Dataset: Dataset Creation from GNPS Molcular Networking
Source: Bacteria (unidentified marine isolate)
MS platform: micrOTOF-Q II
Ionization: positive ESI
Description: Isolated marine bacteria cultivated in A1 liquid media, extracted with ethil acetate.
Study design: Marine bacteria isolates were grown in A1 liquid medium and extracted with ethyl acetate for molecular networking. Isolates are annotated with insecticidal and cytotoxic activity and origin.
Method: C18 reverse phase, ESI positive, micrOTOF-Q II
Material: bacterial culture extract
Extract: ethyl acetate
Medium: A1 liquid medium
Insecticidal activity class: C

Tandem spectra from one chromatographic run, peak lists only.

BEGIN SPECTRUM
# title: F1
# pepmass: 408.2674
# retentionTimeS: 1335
(120.046) 999
(390.263) 847
(372.250) 819
(121.046) 260
(354.247) 176
(391.259) 152
(371.240) 136
(352.226) 132
(373.266) 125
(370.237) 109
(306.175) 90
(288.167) 82
(122.047) 76
(406.335) 76
END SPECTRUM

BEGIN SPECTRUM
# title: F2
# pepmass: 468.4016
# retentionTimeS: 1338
(452.375) 999
(268.229) 936
(97.065) 633
(369.270) 535
(282.266) 513
(273.186) 464
(451.256) 422
(339.194) 415
(317.194) 401
(361.171) 401
(155.126) 387
(270.226) 387
(395.283) 387
(283.170) 366
END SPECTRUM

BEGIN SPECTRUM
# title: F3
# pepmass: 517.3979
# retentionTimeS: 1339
(517.393) 999
(324.251) 61
(515.353) 56
(290.210) 24
(292.222) 21
(444.270) 20
(288.081) 19
(120.072) 19
(278.200) 17
(430.272) 15
(378.252) 14
(445.270) 13
(105.066) 12
(405.160) 12
END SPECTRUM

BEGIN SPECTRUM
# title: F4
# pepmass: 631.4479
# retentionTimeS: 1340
(629.403) 999
(465.282) 542
(595.402) 539
(594.433) 451
(334.254) 448
(593.426) 392
(557.406) 354
(406.259) 331
(340.210) 324
(507.298) 324
(614.477) 305
(577.393) 302
(575.405) 295
(322.257) 292
END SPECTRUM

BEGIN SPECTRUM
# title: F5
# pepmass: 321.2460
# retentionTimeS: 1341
(321.249) 999
(303.243) 517
(304.245) 119
(123.089) 77
(122.082) 73
(275.250) 46
(121.075) 44
(319.242) 39
(305.252) 20
(161.102) 18
(108.064) 15
(287.239) 15
(106.026) 15
(135.093) 15
END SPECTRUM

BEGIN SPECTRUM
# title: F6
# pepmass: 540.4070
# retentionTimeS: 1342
(105.067) 999
(540.415) 887
(522.414) 728
(268.221) 725
(506.414) 635
(269.231) 604
(507.375) 590
(272.223) 445
(489.358) 417
(270.038) 392
(523.386) 380
(266.199) 350
(95.084) 336
(121.108) 294
END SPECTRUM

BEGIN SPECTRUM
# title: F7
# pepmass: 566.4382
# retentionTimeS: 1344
(293.208) 999
(294.212) 423
(566.433) 296
(564.420) 67
(295.218) 52
END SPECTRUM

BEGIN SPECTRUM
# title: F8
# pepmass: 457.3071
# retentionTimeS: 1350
(308.257) 999
(455.283) 460
(320.257) 441
(309.258) 185
(321.233) 88
(280.226) 76
(109.096) 54
(322.281) 41
(292.221) 38
(391.276) 37
(421.292) 34
(160.013) 31
(392.298) 30
(418.288) 29
END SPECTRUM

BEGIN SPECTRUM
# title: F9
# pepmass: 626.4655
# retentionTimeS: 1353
(573.411) 999
(555.401) 571
(626.458) 344
(574.415) 334
(591.419) 305
(556.406) 249
(592.418) 103
(537.392) 94
(575.418) 81
(298.274) 81
(299.267) 60
(125.095) 57
(491.344) 47
(105.070) 45
END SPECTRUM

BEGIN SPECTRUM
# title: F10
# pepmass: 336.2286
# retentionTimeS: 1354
(336.226) 999
(95.040) 463
(294.199) 307
(113.074) 250
(121.093) 245
(105.063) 234
(111.056) 234
(299.255) 219
(273.223) 213
(252.100) 208
(263.275) 203
(317.254) 203
(259.216) 193
(334.203) 193
END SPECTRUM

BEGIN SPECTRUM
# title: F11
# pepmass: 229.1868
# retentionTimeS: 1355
(95.080) 999
(109.100) 936
(107.083) 421
(156.110) 318
(116.079) 266
(165.161) 266
(98.100) 248
(133.098) 248
(118.946) 243
(117.054) 179
(113.958) 173
(114.963) 87
(105.069) 69
(108.929) 52
END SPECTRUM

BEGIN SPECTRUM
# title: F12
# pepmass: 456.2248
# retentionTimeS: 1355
(320.255) 999
(308.255) 258
(321.251) 238
(454.288) 177
(322.226) 151
(438.404) 116
(424.303) 96
(346.205) 95
(271.220) 90
(133.103) 87
(177.102) 82
(309.240) 82
(107.080) 81
(95.044) 78
END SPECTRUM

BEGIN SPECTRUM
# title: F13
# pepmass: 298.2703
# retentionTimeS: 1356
(109.101) 999
(95.081) 960
(281.250) 520
(263.234) 433
(111.113) 315
(265.214) 270
(123.113) 239
(97.096) 207
(107.085) 204
(96.086) 152
(121.099) 134
(283.228) 131
(110.105) 107
(282.256) 106
END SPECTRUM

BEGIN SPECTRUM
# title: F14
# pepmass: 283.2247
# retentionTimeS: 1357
(265.214) 999
(95.082) 894
(98.981) 715
(266.217) 604
(105.067) 561
(109.101) 487
(101.018) 345
(107.088) 259
(111.105) 259
(97.069) 240
(161.124) 234
(123.118) 191
(258.185) 185
(98.921) 123
END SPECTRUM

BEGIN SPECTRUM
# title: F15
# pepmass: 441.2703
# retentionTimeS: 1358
(292.224) 999
(304.225) 267
(293.228) 245
(439.298) 132
(305.215) 102
(306.217) 72
(409.229) 36
(129.068) 35
(111.074) 32
(270.237) 32
(329.168) 32
(107.087) 29
(359.165) 27
(294.224) 26
END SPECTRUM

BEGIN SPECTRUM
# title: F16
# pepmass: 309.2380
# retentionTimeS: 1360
(309.239) 999
(93.075) 284
(292.217) 238
(111.053) 200
(133.097) 179
(163.103) 179
(109.098) 165
(150.134) 165
(110.049) 161
(273.186) 144
(97.091) 140
(91.052) 137
(104.037) 137
(276.262) 137
END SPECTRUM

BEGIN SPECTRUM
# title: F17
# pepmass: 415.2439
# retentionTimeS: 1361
(415.247) 999
(413.312) 270
(279.197) 106
(302.097) 77
(291.192) 61
(280.221) 58
(130.125) 56
(372.279) 53
(399.312) 50
(396.328) 46
(132.048) 37
(145.087) 36
(330.056) 36
(93.064) 33
END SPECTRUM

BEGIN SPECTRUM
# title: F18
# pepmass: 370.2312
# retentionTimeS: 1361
(370.233) 999
(279.233) 609
(95.081) 197
(105.071) 140
(280.230) 106
(121.098) 100
(107.087) 92
(93.066) 81
(109.098) 80
(91.052) 73
(123.112) 71
(96.082) 64
(99.040) 62
(355.261) 57
END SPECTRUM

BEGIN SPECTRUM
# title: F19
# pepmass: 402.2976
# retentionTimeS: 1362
(384.254) 999
(400.268) 603
(91.049) 599
(268.221) 533
(341.246) 458
(383.228) 351
(105.058) 347
(368.230) 305
(95.077) 301
(356.222) 301
(286.234) 297
(370.247) 277
(382.306) 260
(160.077) 256
END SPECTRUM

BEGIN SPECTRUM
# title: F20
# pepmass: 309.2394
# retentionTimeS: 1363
(309.235) 999
(292.220) 203
(103.091) 163
(307.219) 99
(98.984) 78
(110.052) 74
(125.090) 72
(151.172) 72
(91.045) 69
(121.101) 69
(264.150) 69
(90.059) 66
(277.253) 66
(254.244) 63
END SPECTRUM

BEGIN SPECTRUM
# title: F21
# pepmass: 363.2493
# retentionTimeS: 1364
(363.250) 999
(261.184) 295
(262.181) 75
(361.213) 30
(103.053) 29
(290.169) 29
(275.140) 27
(361.367) 26
(107.056) 21
(359.686) 20
(120.046) 19
(121.101) 19
(282.751) 18
(122.059) 18
END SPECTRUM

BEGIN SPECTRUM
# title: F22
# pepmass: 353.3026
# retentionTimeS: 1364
(351.248) 999
(279.222) 247
(111.042) 142
(334.182) 115
(95.084) 102
(308.251) 86
(335.258) 83
(109.100) 78
(320.258) 78
(268.291) 73
(309.298) 73
(105.077) 69
(318.220) 69
(97.064) 67
END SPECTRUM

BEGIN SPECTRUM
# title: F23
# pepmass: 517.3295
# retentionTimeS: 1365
(449.267) 999
(450.270) 293
(451.266) 77
(432.238) 49
(134.045) 46
(182.052) 40
(461.266) 33
(268.228) 21
END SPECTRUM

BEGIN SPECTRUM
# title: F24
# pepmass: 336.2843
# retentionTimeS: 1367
(317.258) 999
(137.107) 416
(318.263) 257
(136.099) 195
(135.091) 66
(289.273) 49
(149.115) 39
(122.081) 31
END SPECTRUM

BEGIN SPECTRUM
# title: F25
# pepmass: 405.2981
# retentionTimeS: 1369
(405.296) 999
(370.235) 203
(388.262) 168
(352.224) 146
(278.244) 124
(120.047) 114
(109.095) 111
(323.235) 98
(95.082) 96
(107.052) 96
(368.262) 96
(351.237) 89
(387.269) 87
(369.252) 84
END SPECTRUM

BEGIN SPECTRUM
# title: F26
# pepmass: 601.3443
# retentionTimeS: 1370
(331.173) 999
(315.191) 409
(599.422) 330
(481.288) 326
(421.277) 295
(422.276) 260
(463.287) 233
(403.266) 205
(345.152) 178
(316.185) 168
(449.267) 151
(482.290) 145
(332.179) 139
(336.280) 124
END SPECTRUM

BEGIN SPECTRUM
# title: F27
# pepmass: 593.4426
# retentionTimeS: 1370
(591.461) 999
(322.234) 375
(320.259) 344
(321.255) 309
(590.431) 244
(336.282) 212
(539.402) 196
(345.152) 178
(325.146) 168
(343.155) 163
(323.246) 150
(521.397) 144
(280.221) 128
(557.419) 115
END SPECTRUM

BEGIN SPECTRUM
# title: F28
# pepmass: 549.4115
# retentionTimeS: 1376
(293.208) 999
(549.409) 974
(130.158) 413
(255.240) 399
(294.212) 255
(320.254) 242
(547.406) 133
(277.218) 108
(321.256) 89
(278.218) 72
(280.225) 54
(299.258) 45
(298.276) 34
(295.211) 33
END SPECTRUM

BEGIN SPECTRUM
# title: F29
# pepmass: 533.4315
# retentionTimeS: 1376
(533.427) 999
(277.226) 241
(531.366) 45
(278.233) 44
(318.250) 30
(280.225) 21
(266.188) 16
(279.214) 16
(263.195) 13
(279.084) 11
(276.198) 10
(320.245) 10
(517.098) 8
(348.209) 8
END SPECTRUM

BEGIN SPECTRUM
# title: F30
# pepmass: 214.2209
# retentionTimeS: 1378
(102.083) 999
(100.072) 644
(131.143) 259
(111.077) 247
(96.075) 229
(133.090) 180
(89.044) 114
(144.164) 114
(116.107) 108
END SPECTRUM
